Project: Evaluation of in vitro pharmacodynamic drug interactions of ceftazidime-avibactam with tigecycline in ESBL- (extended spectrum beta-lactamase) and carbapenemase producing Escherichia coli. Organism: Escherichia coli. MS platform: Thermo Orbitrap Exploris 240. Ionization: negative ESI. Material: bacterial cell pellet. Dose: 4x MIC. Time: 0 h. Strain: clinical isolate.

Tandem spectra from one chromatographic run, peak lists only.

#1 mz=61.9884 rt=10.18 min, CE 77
45.994(8)
61.988(100)

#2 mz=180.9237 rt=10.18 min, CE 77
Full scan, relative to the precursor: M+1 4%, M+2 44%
50.378(10)
83.025(100)
154.974(7)
180.924(14)

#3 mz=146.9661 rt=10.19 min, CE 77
45.994(4)
61.988(100)

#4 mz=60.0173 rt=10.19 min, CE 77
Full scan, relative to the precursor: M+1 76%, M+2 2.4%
60.017(100)

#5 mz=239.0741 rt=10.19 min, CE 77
77.029(24)
108.043(100)
154.063(4)
239.071(4)

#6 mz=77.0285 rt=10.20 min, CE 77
53.411(5)
77.029(100)

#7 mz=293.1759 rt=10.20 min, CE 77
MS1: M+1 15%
61.076(13)
204.870(13)
220.148(54)
221.155(100)
236.106(71)
274.882(15)

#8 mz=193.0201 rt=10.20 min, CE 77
45.994(3)
61.988(100)
77.029(4)
108.043(12)

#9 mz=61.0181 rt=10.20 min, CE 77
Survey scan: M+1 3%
61.018(100)

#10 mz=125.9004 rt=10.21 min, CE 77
55.620(3)
70.098(3)
125.900(100)

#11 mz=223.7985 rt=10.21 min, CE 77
123.902(91)
125.900(100)
175.124(16)
223.800(23)

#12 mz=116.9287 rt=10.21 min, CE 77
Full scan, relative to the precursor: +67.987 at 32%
59.014(6)
99.926(45)
113.059(5)
116.929(100)

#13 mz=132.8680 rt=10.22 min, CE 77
71.098(1)
101.852(1)
132.868(100)

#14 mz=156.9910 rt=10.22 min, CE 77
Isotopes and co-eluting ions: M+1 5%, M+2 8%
43.029(5)
59.014(100)
69.887(4)
70.980(5)

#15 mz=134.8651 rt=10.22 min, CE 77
42.598(1)
45.881(1)
47.600(1)
48.503(1)
48.569(1)
59.395(1)
71.470(1)
72.348(1)
74.939(1)
75.769(1)
134.866(100)

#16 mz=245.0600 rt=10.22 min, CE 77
59.014(11)
61.988(51)
70.018(12)
70.040(13)
98.063(13)
160.083(100)

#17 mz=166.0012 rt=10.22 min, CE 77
77.029(19)
108.043(100)
155.971(15)
159.865(14)

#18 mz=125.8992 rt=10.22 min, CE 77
51.563(2)
62.730(3)
125.900(100)

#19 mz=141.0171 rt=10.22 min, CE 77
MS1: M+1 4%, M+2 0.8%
59.014(100)

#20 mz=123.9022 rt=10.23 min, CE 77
43.011(2)
56.315(2)
57.317(2)
70.198(2)
84.715(2)
91.331(3)
123.902(100)

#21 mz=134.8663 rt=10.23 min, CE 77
77.914(1)
97.910(1)
134.866(100)

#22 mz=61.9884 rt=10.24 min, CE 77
45.994(7)
61.988(100)

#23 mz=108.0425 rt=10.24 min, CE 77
77.029(100)
108.043(45)

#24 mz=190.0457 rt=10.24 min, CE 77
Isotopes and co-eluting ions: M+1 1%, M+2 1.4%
47.965(5)
72.073(4)
77.029(32)
90.896(3)
108.043(100)
121.967(4)

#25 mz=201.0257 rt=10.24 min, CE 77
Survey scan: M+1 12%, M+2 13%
48.312(4)
53.835(4)
59.014(100)
64.639(4)
84.469(4)
157.036(7)
171.519(4)
201.025(8)

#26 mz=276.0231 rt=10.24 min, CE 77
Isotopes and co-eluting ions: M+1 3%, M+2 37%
168.994(79)
171.008(100)
231.030(70)
243.933(53)

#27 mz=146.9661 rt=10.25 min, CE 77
45.994(4)
61.988(100)

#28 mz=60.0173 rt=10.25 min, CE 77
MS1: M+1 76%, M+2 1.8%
60.017(100)

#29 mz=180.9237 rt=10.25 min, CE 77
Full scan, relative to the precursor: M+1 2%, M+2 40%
41.015(10)
83.025(100)
112.923(15)
180.923(28)

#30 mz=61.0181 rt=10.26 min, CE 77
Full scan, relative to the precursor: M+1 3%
61.018(100)

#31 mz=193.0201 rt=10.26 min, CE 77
45.994(5)
61.988(100)
77.029(3)
108.043(11)

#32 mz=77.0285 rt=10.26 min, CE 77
43.301(9)
43.964(9)
62.401(8)
68.329(9)
68.960(9)
69.622(8)
77.029(100)

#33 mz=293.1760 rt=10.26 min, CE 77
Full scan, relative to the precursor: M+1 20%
52.155(12)
59.335(11)
70.259(12)
89.552(10)
108.352(14)
220.147(58)
221.156(100)
236.105(57)

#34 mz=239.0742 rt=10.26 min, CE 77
61.988(12)
77.029(21)
108.043(100)
113.901(9)
203.222(10)
204.899(10)

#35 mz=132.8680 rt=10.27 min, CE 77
47.960(1)
62.049(1)
132.868(100)

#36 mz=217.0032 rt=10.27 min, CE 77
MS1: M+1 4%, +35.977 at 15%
59.014(100)
65.103(8)
169.382(7)
174.993(23)

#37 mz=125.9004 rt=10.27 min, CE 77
49.825(3)
55.109(3)
57.649(3)
125.900(100)

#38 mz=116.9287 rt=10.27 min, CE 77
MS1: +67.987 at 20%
43.830(5)
45.098(6)
51.113(5)
78.644(6)
99.926(44)
116.929(100)

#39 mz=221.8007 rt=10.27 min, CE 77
60.281(10)
119.536(10)
123.902(100)

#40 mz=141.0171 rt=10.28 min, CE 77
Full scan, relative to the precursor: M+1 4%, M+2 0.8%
59.014(100)

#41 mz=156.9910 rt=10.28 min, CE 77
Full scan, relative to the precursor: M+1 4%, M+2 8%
42.017(4)
59.014(100)
76.936(4)

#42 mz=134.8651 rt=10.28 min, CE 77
41.577(1)
49.793(1)
54.574(1)
75.201(1)
125.444(1)
134.866(100)

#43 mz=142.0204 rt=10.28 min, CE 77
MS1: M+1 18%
57.224(8)
59.014(100)
60.017(87)
61.341(7)
65.468(6)
68.670(7)

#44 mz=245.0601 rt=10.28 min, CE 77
52.530(11)
61.989(53)
160.083(100)

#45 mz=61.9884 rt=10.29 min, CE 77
45.994(7)
61.988(100)

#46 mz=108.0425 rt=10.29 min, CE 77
77.029(100)
108.043(44)

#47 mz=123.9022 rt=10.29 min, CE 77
66.000(2)
94.030(3)
94.896(2)
123.902(100)

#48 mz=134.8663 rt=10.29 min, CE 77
46.967(1)
99.926(2)
134.866(100)

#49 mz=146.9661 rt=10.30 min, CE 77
45.994(4)
61.988(100)

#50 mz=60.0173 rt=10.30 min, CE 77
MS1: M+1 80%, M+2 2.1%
60.017(100)

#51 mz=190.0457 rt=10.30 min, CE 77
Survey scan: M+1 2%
45.932(10)
45.955(11)
77.029(28)
108.042(100)

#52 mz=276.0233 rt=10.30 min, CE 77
109.845(28)
168.994(99)
171.010(100)
185.026(45)
197.000(31)
229.015(35)

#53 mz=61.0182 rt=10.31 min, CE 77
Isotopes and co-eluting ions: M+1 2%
61.018(100)

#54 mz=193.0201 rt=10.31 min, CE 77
45.993(5)
61.988(100)
77.029(6)
88.922(4)
108.043(13)
127.123(4)

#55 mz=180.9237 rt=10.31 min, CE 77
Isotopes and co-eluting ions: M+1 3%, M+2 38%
41.015(19)
83.025(100)
112.923(11)
180.923(11)

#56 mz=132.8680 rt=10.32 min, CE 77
43.705(1)
51.501(1)
121.542(1)
132.868(100)

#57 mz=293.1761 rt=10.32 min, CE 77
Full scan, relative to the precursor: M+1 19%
53.935(10)
220.147(64)
221.155(100)
231.061(10)
236.107(64)
271.916(11)
274.881(15)

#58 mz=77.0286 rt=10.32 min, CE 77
50.041(12)
51.207(12)
54.144(15)
67.324(9)
71.932(11)
77.029(100)

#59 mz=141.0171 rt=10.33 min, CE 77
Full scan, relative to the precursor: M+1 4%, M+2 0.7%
59.014(100)

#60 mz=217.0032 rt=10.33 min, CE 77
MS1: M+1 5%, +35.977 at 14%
59.014(100)
65.907(11)
174.993(25)
217.002(10)

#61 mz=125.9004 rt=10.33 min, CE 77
43.682(4)
66.872(3)
71.526(3)
91.938(3)
125.900(100)

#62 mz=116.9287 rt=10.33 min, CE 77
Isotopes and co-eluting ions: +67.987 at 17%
59.014(7)
72.004(5)
80.079(6)
99.926(39)
116.929(100)

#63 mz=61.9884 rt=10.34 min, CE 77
45.994(7)
61.988(100)

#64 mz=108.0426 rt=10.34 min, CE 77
44.102(2)
44.910(2)
48.378(3)
58.770(3)
77.029(100)
104.366(2)
108.043(42)

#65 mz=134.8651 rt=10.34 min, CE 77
88.012(1)
126.882(1)
134.866(100)

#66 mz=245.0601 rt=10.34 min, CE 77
61.988(51)
64.093(12)
160.082(100)
219.788(12)

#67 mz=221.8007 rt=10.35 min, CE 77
100.863(9)
123.902(100)

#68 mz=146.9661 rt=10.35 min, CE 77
45.993(5)
61.988(100)

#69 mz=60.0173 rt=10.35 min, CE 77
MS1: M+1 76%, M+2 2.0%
59.014(1)
60.017(100)

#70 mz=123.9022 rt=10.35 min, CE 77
55.058(2)
69.020(2)
123.902(100)

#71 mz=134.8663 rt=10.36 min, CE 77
75.009(1)
99.926(1)
134.866(100)

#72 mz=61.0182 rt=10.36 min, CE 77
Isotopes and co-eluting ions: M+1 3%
61.018(100)

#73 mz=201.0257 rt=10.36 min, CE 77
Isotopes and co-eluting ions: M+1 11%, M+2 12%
59.014(100)
134.981(4)
157.035(6)
201.027(5)

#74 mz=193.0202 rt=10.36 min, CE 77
52.329(7)
61.989(100)
77.029(8)
91.711(6)
105.767(7)
108.043(13)
123.754(6)
128.764(8)
131.519(6)
151.746(7)

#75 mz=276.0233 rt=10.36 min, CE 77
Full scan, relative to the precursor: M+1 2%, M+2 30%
98.063(34)
168.994(100)
171.009(70)
227.000(29)
229.015(33)
230.233(26)
264.155(29)

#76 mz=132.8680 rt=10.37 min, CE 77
126.925(1)
132.868(100)

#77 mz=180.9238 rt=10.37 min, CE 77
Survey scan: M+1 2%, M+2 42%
41.015(15)
83.025(100)
112.922(10)
119.864(10)
180.925(18)

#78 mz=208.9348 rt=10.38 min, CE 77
58.661(84)
73.186(89)
91.209(100)
92.158(87)
92.801(84)
98.558(94)
198.103(99)

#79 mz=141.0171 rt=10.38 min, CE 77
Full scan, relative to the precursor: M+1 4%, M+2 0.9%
59.014(100)

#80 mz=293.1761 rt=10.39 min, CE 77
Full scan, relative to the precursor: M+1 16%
220.147(54)
221.155(100)
236.106(57)
274.881(16)

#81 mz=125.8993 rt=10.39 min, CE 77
57.038(3)
125.900(100)

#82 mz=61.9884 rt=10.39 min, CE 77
45.994(7)
61.988(100)

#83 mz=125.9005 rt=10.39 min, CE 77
40.342(3)
43.680(3)
48.805(3)
120.069(3)
125.900(100)

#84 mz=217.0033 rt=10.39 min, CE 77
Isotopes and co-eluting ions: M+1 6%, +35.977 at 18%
59.014(100)
86.984(8)
153.098(8)
174.993(35)
217.002(13)

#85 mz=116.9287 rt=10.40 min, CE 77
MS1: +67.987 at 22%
40.136(5)
99.926(40)
116.929(100)

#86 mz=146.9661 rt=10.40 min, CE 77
45.994(4)
61.988(100)

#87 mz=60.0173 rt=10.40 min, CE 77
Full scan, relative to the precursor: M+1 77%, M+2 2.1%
60.017(100)

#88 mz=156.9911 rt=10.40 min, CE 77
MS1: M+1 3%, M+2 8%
59.014(100)
74.260(4)
78.035(5)
135.809(5)

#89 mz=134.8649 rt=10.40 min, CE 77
46.578(1)
52.755(1)
69.641(1)
92.106(1)
101.349(1)
134.866(100)

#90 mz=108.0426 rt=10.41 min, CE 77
54.467(6)
57.555(5)
77.029(100)
108.043(47)

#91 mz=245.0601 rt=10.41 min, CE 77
50.655(15)
51.003(16)
61.989(45)
78.202(16)
83.834(16)
96.735(14)
160.083(100)
184.374(15)
186.619(17)
